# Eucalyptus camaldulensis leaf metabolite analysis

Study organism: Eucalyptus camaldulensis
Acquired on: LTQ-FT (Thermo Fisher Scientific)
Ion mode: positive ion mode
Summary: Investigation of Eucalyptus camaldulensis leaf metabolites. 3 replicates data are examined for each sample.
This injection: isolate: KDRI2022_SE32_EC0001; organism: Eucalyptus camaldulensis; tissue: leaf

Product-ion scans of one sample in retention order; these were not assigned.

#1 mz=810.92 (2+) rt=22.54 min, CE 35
m=666.06;h=14
m=680.07;h=52
m=722.37;h=9
m=736.59;h=100
m=737.47;h=8
m=788.12;h=18
m=793.18;h=8
m=1065.47;h=8
m=1164.53;h=17
m=1165.57;h=10

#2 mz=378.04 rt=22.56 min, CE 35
m=215.25;h=4
m=309.97;h=100

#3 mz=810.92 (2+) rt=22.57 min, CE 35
m=666.09;h=11
m=680.08;h=47
m=722.66;h=15
m=736.63;h=100
m=788.20;h=17
m=793.30;h=6
m=1065.46;h=8
m=1164.52;h=16
m=1165.60;h=10
m=1221.57;h=7

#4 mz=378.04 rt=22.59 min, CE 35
m=215.13;h=3
m=309.97;h=100

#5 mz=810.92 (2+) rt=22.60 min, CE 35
m=666.09;h=13
m=679.80;h=31
m=680.50;h=28
m=722.72;h=15
m=736.56;h=100
m=737.46;h=9
m=788.07;h=19
m=793.22;h=9
m=1164.54;h=17
m=1165.54;h=9

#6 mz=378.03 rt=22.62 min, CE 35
m=215.16;h=3
m=310.00;h=100

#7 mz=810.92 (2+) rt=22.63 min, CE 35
m=666.05;h=13
m=680.06;h=51
m=722.65;h=12
m=736.61;h=100
m=737.44;h=8
m=788.15;h=18
m=793.55;h=7
m=1065.49;h=7
m=1164.54;h=18
m=1165.54;h=10

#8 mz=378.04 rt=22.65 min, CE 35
m=215.16;h=2
m=309.98;h=100

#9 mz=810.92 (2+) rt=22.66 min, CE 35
m=666.10;h=15
m=680.06;h=49
m=722.66;h=15
m=736.59;h=100
m=737.46;h=8
m=788.11;h=16
m=793.22;h=9
m=1065.43;h=7
m=1164.52;h=16
m=1165.56;h=10

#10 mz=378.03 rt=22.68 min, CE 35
m=215.17;h=2
m=309.97;h=100

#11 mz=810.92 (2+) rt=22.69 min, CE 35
m=665.87;h=16
m=679.80;h=50
m=680.48;h=45
m=722.63;h=26
m=736.35;h=100
m=737.01;h=85
m=788.14;h=31
m=793.27;h=13
m=1164.54;h=27
m=1165.54;h=16

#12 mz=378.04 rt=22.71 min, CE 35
m=215.24;h=2
m=309.97;h=100

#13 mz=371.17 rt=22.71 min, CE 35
m=203.05;h=100
m=353.23;h=7

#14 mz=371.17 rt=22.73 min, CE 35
m=203.07;h=100
m=209.14;h=1
m=287.25;h=2
m=353.18;h=7

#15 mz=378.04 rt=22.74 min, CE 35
m=215.17;h=3
m=309.97;h=100

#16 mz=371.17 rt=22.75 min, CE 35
m=203.04;h=100
m=353.26;h=7

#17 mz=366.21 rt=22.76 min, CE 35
m=151.03;h=6
m=153.20;h=25
m=169.03;h=55
m=275.05;h=7
m=295.12;h=11
m=312.92;h=100
m=330.35;h=18
m=331.03;h=45
m=347.97;h=6
m=348.77;h=39

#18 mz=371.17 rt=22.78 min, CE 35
m=203.08;h=100
m=311.34;h=2
m=353.20;h=6

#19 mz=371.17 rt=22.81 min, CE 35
m=185.00;h=1
m=203.06;h=100
m=311.17;h=3
m=353.14;h=6
m=355.23;h=2

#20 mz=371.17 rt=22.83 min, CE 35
m=203.04;h=100
m=287.24;h=2
m=311.12;h=3
m=326.23;h=2
m=353.13;h=7
m=355.17;h=3

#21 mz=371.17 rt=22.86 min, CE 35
m=203.05;h=100
m=287.08;h=2
m=311.19;h=5
m=326.14;h=1
m=353.13;h=5
m=355.11;h=3

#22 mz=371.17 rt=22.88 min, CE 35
m=203.07;h=100
m=287.11;h=3
m=311.08;h=3
m=326.22;h=3
m=353.12;h=5
m=355.22;h=5

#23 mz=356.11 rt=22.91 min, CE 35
m=235.15;h=23
m=236.19;h=18
m=259.16;h=11
m=289.10;h=35
m=290.11;h=41
m=302.11;h=12
m=319.12;h=25
m=320.16;h=34
m=337.16;h=85
m=338.12;h=100

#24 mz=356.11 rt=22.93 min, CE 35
m=235.08;h=16
m=236.11;h=17
m=260.11;h=12
m=289.18;h=24
m=290.13;h=39
m=302.17;h=10
m=319.15;h=15
m=320.18;h=33
m=337.14;h=52
m=338.13;h=100

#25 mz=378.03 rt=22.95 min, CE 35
m=215.14;h=3
m=309.98;h=100

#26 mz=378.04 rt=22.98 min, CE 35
m=215.12;h=3
m=309.97;h=100

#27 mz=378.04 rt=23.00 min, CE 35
m=215.18;h=3
m=309.96;h=100

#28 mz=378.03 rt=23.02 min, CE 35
m=215.18;h=3
m=309.97;h=100

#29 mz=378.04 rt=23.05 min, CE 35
m=215.20;h=3
m=309.94;h=100

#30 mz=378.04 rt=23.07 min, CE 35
m=215.17;h=3
m=309.96;h=100

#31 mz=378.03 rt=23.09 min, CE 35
m=215.17;h=2
m=309.97;h=100

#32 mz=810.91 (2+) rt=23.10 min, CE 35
m=666.06;h=13
m=680.05;h=49
m=722.67;h=14
m=736.58;h=100
m=737.41;h=9
m=788.10;h=19
m=793.10;h=8
m=1065.46;h=7
m=1164.54;h=19
m=1165.55;h=9

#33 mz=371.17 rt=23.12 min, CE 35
m=203.05;h=100
m=287.16;h=2
m=303.23;h=3
m=353.14;h=1

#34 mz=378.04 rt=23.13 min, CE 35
m=309.97;h=100

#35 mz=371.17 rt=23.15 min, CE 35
m=203.05;h=100

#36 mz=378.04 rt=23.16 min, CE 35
m=309.97;h=100

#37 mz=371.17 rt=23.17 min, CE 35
m=203.06;h=100
m=209.22;h=1
m=271.22;h=2
m=301.13;h=2
m=303.18;h=1
m=353.24;h=1

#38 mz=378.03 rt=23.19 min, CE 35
m=309.96;h=100

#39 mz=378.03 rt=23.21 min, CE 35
m=309.97;h=100

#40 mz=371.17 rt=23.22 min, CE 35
m=201.00;h=1
m=203.05;h=100
m=271.10;h=7
m=299.10;h=2
m=301.24;h=1
m=327.25;h=1
m=353.15;h=2

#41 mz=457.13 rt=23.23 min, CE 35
m=143.10;h=46
m=185.14;h=10
m=215.14;h=7
m=245.15;h=8
m=287.12;h=77
m=305.25;h=33
m=337.18;h=53
m=359.31;h=6
m=413.28;h=11
m=439.14;h=100

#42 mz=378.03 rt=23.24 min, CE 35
m=309.98;h=100

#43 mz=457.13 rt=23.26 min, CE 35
m=143.14;h=73
m=185.17;h=15
m=277.05;h=9
m=287.14;h=100
m=305.17;h=46
m=337.11;h=59
m=346.15;h=10
m=375.72;h=8
m=413.32;h=15
m=439.18;h=82

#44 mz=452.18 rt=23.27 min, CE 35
m=153.10;h=3
m=171.13;h=3
m=279.08;h=22
m=297.15;h=2
m=315.03;h=100
m=434.78;h=15

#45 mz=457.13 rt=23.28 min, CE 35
m=143.16;h=59
m=185.14;h=22
m=277.13;h=20
m=287.23;h=100
m=288.13;h=11
m=303.28;h=11
m=305.18;h=33
m=337.18;h=55
m=439.18;h=54
m=448.32;h=11

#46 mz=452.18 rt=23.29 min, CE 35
m=153.06;h=3
m=171.15;h=3
m=279.08;h=23
m=297.19;h=2
m=315.04;h=100
m=434.70;h=15

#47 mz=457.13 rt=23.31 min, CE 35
m=143.07;h=56
m=185.04;h=10
m=287.24;h=100
m=305.19;h=39
m=337.14;h=54
m=338.21;h=13
m=411.14;h=12
m=413.35;h=12
m=433.38;h=31
m=439.22;h=41

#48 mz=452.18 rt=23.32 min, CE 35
m=153.02;h=3
m=171.06;h=3
m=279.07;h=22
m=297.14;h=3
m=315.02;h=100
m=434.73;h=15

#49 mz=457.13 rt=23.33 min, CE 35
m=143.19;h=83
m=231.26;h=12
m=237.16;h=20
m=287.13;h=100
m=305.13;h=54
m=337.09;h=77
m=376.25;h=16
m=411.06;h=16
m=413.26;h=27
m=439.22;h=20

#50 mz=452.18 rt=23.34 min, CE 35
m=153.10;h=3
m=171.09;h=3
m=279.14;h=23
m=296.95;h=3
m=315.04;h=100
m=434.31;h=4
m=434.92;h=12

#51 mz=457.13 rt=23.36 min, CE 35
m=143.17;h=63
m=185.11;h=14
m=287.16;h=100
m=305.17;h=24
m=337.08;h=72
m=346.23;h=9
m=411.12;h=19
m=413.25;h=12
m=433.52;h=11
m=439.15;h=17

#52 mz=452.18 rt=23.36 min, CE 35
m=153.11;h=3
m=171.11;h=3
m=279.09;h=23
m=296.93;h=3
m=315.03;h=100
m=434.69;h=14

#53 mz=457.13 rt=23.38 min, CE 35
m=143.06;h=81
m=185.06;h=15
m=287.21;h=100
m=305.23;h=55
m=337.21;h=48
m=351.12;h=13
m=411.11;h=42
m=413.40;h=22
m=424.86;h=14
m=439.17;h=17

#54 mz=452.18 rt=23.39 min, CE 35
m=153.13;h=3
m=171.03;h=3
m=279.08;h=23
m=296.90;h=3
m=315.05;h=100
m=434.29;h=4
m=434.93;h=12

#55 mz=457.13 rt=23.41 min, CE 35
m=143.11;h=52
m=185.14;h=15
m=198.99;h=10
m=287.19;h=100
m=305.14;h=22
m=337.08;h=67
m=411.06;h=73
m=433.29;h=7
m=439.22;h=23
m=448.83;h=7

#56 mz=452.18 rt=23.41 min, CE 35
m=153.10;h=3
m=171.14;h=3
m=279.08;h=22
m=297.06;h=3
m=315.00;h=100
m=434.17;h=2
m=434.78;h=13

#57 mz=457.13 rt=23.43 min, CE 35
m=143.05;h=52
m=185.16;h=12
m=287.24;h=72
m=305.19;h=35
m=337.08;h=40
m=392.95;h=11
m=411.16;h=100
m=413.13;h=35
m=428.20;h=10
m=439.29;h=28

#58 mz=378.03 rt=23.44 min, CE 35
m=309.96;h=100

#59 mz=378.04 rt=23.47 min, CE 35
m=309.95;h=100

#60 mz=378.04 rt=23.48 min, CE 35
m=309.97;h=100

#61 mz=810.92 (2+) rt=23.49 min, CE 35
m=666.10;h=23
m=680.07;h=78
m=722.41;h=14
m=736.40;h=100
m=737.01;h=74
m=788.12;h=26
m=1065.47;h=12
m=1164.52;h=26
m=1165.51;h=17
m=1221.56;h=10

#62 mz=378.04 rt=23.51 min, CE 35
m=309.97;h=100

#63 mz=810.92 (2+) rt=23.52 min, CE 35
m=666.09;h=21
m=680.06;h=85
m=722.68;h=25
m=736.37;h=100
m=737.02;h=76
m=788.11;h=28
m=1065.51;h=11
m=1164.52;h=27
m=1165.56;h=15
m=1221.52;h=11

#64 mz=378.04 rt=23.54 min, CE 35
m=309.96;h=100

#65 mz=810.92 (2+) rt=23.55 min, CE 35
m=665.85;h=15
m=679.84;h=56
m=680.50;h=39
m=736.38;h=100
m=737.00;h=72
m=787.88;h=17
m=788.63;h=14
m=1065.50;h=13
m=1164.53;h=28
m=1165.56;h=15

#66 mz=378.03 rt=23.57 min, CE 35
m=309.96;h=100

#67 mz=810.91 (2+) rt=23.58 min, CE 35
m=665.87;h=16
m=679.83;h=45
m=680.48;h=40
m=722.68;h=24
m=736.38;h=100
m=737.01;h=79
m=788.12;h=30
m=1065.48;h=14
m=1164.53;h=29
m=1165.54;h=17

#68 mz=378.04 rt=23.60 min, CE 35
m=309.98;h=100

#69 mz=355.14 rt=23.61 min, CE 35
m=163.13;h=4
m=185.00;h=14
m=193.09;h=100
m=235.18;h=36
m=265.20;h=8
m=289.25;h=8
m=295.09;h=4
m=319.12;h=5
m=327.18;h=27
m=337.16;h=18

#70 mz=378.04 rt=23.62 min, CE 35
m=309.97;h=100

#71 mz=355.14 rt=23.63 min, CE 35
m=163.11;h=6
m=185.10;h=10
m=193.08;h=100
m=235.21;h=32
m=265.23;h=5
m=273.98;h=8
m=289.17;h=10
m=319.06;h=5
m=327.30;h=39
m=337.15;h=22

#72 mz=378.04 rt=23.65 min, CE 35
m=309.97;h=100

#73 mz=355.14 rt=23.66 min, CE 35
m=163.10;h=20
m=185.12;h=9
m=193.10;h=100
m=235.11;h=32
m=265.22;h=6
m=274.20;h=5
m=289.24;h=11
m=319.17;h=10
m=327.24;h=31
m=337.15;h=22

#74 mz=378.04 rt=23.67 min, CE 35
m=309.97;h=100

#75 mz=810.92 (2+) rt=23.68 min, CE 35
m=666.07;h=14
m=680.06;h=53
m=722.66;h=15
m=736.59;h=100
m=788.12;h=19
m=793.61;h=9
m=1065.48;h=8
m=1164.51;h=18
m=1165.56;h=10
m=1221.60;h=7

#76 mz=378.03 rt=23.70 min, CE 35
m=309.93;h=100

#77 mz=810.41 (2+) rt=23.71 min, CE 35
m=666.09;h=12
m=680.03;h=50
m=722.62;h=13
m=736.57;h=100
m=737.45;h=8
m=787.91;h=12
m=788.53;h=8
m=793.20;h=9
m=1164.54;h=17
m=1165.56;h=9

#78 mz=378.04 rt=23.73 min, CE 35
m=309.95;h=100

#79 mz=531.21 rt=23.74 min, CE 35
m=203.16;h=11
m=309.29;h=11
m=347.30;h=16
m=351.18;h=100
m=355.13;h=10
m=365.04;h=14
m=369.21;h=23
m=445.31;h=33
m=471.33;h=99
m=513.19;h=94

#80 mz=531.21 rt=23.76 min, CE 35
m=203.05;h=9
m=347.19;h=18
m=351.18;h=60
m=369.13;h=33
m=411.17;h=11
m=445.08;h=17
m=471.31;h=100
m=472.29;h=6
m=513.24;h=70
m=514.25;h=6

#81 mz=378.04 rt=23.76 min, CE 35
m=309.97;h=100

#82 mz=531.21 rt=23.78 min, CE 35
m=203.13;h=5
m=309.26;h=5
m=347.12;h=6
m=351.18;h=26
m=369.20;h=15
m=411.30;h=9
m=445.14;h=8
m=471.26;h=100
m=472.40;h=5
m=513.27;h=44

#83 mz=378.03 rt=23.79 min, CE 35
m=309.98;h=100

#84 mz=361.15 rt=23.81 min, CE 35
m=181.09;h=5
m=185.02;h=8
m=199.18;h=15
m=203.15;h=16
m=299.19;h=51
m=315.20;h=100
m=343.13;h=14

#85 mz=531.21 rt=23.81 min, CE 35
m=203.18;h=3
m=347.09;h=3
m=351.24;h=13
m=369.22;h=19
m=411.14;h=6
m=445.15;h=3
m=471.22;h=100
m=472.27;h=9
m=513.15;h=29
m=514.23;h=4

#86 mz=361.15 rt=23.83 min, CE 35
m=181.13;h=4
m=185.15;h=8
m=199.13;h=15
m=203.07;h=16
m=299.18;h=51
m=315.14;h=100
m=343.21;h=14

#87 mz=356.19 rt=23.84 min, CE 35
m=113.06;h=2
m=131.13;h=31
m=176.96;h=100
m=337.99;h=12
m=338.77;h=72

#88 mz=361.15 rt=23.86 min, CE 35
m=181.17;h=4
m=185.04;h=8
m=199.17;h=17
m=203.14;h=15
m=299.18;h=56
m=315.17;h=100
m=343.19;h=14

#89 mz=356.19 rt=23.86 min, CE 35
m=113.06;h=1
m=131.10;h=29
m=176.93;h=100
m=338.11;h=22
m=338.81;h=63

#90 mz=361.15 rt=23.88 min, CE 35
m=181.16;h=4
m=185.15;h=7
m=199.20;h=16
m=203.08;h=16
m=299.19;h=48
m=315.16;h=100
m=343.13;h=12

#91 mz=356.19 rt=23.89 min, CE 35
m=113.18;h=1
m=131.09;h=30
m=177.00;h=100
m=337.54;h=4
m=338.20;h=11
m=338.80;h=69

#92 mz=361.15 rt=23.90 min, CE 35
m=181.16;h=4
m=185.05;h=7
m=199.16;h=16
m=203.10;h=16
m=299.18;h=51
m=315.17;h=100
m=343.20;h=12

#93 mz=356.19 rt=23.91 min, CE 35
m=113.19;h=1
m=131.15;h=30
m=177.01;h=100
m=337.79;h=6
m=338.83;h=68

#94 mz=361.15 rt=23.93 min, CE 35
m=181.14;h=4
m=185.06;h=8
m=199.16;h=17
m=203.08;h=16
m=299.18;h=53
m=315.18;h=100
m=343.17;h=14

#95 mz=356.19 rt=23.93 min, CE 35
m=113.12;h=1
m=131.06;h=29
m=176.93;h=100
m=337.87;h=7
m=338.70;h=71

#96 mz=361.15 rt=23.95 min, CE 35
m=181.13;h=4
m=185.02;h=8
m=199.14;h=16
m=203.17;h=16
m=299.19;h=52
m=315.16;h=100
m=343.25;h=13

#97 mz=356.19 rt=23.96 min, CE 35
m=113.12;h=1
m=131.16;h=31
m=176.94;h=100
m=338.08;h=17
m=338.79;h=65

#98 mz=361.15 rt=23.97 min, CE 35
m=181.13;h=5
m=185.13;h=7
m=199.12;h=16
m=203.05;h=15
m=299.20;h=52
m=315.17;h=100
m=343.22;h=12

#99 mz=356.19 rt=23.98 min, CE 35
m=113.07;h=1
m=131.09;h=28
m=176.94;h=100
m=336.98;h=2
m=337.83;h=5
m=338.71;h=70

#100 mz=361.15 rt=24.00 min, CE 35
m=181.07;h=4
m=185.14;h=8
m=199.20;h=17
m=203.09;h=15
m=299.25;h=53
m=315.15;h=100
m=343.13;h=16
